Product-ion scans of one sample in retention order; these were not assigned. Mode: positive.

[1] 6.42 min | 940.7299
132.137/58
190.191/3
579.518/5
773.499/4
774.487/4
809.588/5
853.673/2
880.491/5
882.673/100
940.730/76

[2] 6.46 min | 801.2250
59.063/9
59.085/1
219.174/1
222.008/1
222.022/1
579.518/2
738.457/1
782.032/1
801.227/100

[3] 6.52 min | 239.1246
59.053/12
77.041/10
105.034/42
127.047/11
152.071/17
163.075/100
166.085/9
179.123/8
197.093/17
222.138/22

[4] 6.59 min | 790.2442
237.078/6
281.050/9
341.018/8
355.068/18
371.100/19
429.087/14
445.118/11
503.106/12
741.190/11
790.244/100

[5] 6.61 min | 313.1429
59.065/7
88.112/4
91.056/82
137.063/3
149.023/100
205.083/36
239.071/10
278.219/5
296.228/17
313.145/65

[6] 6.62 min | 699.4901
429.227/1
447.242/1
579.532/14
601.515/21
699.488/100

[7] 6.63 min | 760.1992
223.062/7
266.998/7
281.050/10
297.082/3
341.016/14
355.069/50
371.100/61
429.087/23
445.118/26
760.197/100

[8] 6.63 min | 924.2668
281.050/19
341.017/21
355.068/56
371.100/70
429.087/62
445.118/52
503.106/13
519.137/12
889.228/44
924.263/100

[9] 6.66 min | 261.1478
98.976/100
99.978/39
140.005/21
158.997/36
159.998/40
160.034/21
200.058/15
201.027/22
201.069/15
244.124/20

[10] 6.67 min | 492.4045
88.111/3
102.127/100
149.022/6
251.045/5
307.103/9
363.167/29
391.285/3
419.229/20
475.292/46
492.397/50

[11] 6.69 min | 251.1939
93.034/6
121.029/17
149.022/100
149.058/8
177.055/30
178.959/6
205.125/19
222.938/18
233.113/16
233.191/13

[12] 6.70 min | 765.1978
356.065/4
357.067/7
358.065/6
372.100/5
373.098/10
374.097/10
375.096/5
431.086/3
579.536/12
580.535/100

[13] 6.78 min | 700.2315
281.050/12
297.080/7
341.015/13
355.069/43
371.101/37
429.090/13
445.118/22
580.537/30
602.516/42
700.231/100

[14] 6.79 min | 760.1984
223.062/5
266.997/3
281.050/8
297.081/3
341.016/3
355.069/26
371.099/31
429.087/9
445.122/4
760.198/100

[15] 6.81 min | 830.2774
88.113/24
367.122/3
430.081/5
431.084/5
451.225/5
614.956/2
743.456/13
795.190/2
813.225/2
830.269/100

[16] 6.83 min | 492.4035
102.128/100
149.022/4
251.046/5
307.107/8
363.171/21
369.017/3
391.285/3
419.232/21
475.293/39
492.402/58

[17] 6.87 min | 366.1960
88.113/32
163.114/3
201.047/9
223.062/2
223.087/2
279.092/100
308.181/3
331.228/3
349.288/3
366.197/50

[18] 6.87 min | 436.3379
71.087/8
113.131/12
149.021/34
167.031/9
275.163/5
279.156/5
391.266/12
391.284/35
419.307/32
436.341/100

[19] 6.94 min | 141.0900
55.023/43
84.082/23
85.068/8
95.087/8
97.065/100
99.058/6
99.069/8
99.093/14
100.111/23
124.049/6

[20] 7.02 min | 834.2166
266.998/3
281.050/6
341.016/6
355.069/20
371.100/24
429.087/10
445.118/13
762.598/3
784.580/3
834.215/100

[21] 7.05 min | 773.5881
184.072/15
579.529/3
601.514/7
725.504/13
762.595/100
763.601/4
773.585/18

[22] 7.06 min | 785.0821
146.981/16
455.248/5
579.531/32
580.531/10
601.514/59
602.517/28
725.500/100
726.508/50
785.077/38

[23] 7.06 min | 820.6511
184.072/11
762.594/100
820.649/21

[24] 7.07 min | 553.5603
252.268/12
253.271/11
264.267/71
265.271/75
270.279/3
282.278/17
283.282/21
505.516/11
517.515/33
535.524/100

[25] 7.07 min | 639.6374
88.114/43
252.267/1
264.270/9
282.280/1
504.516/1
516.515/3
534.520/27
552.531/11
639.637/100

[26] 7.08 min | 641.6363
88.114/20
89.115/5
264.266/4
534.525/10
535.523/4
536.517/4
536.533/13
554.532/7
575.512/3
641.645/100

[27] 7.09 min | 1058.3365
355.066/21
429.086/14
563.078/8
762.606/6
781.563/9
782.067/47
782.569/48
1023.193/12
1023.224/12
1058.330/100

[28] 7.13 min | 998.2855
281.050/18
341.016/17
355.068/41
371.099/56
429.086/44
445.117/44
503.105/29
519.136/10
963.244/40
998.278/100

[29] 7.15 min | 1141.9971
590.486/100
762.589/2
784.582/2
1142.011/34

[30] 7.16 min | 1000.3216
355.069/71
357.067/40
371.101/89
372.101/43
373.099/50
429.088/54
431.086/43
445.119/50
447.118/41
965.246/100

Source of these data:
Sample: material: standard lipid mix; run type: standard
Data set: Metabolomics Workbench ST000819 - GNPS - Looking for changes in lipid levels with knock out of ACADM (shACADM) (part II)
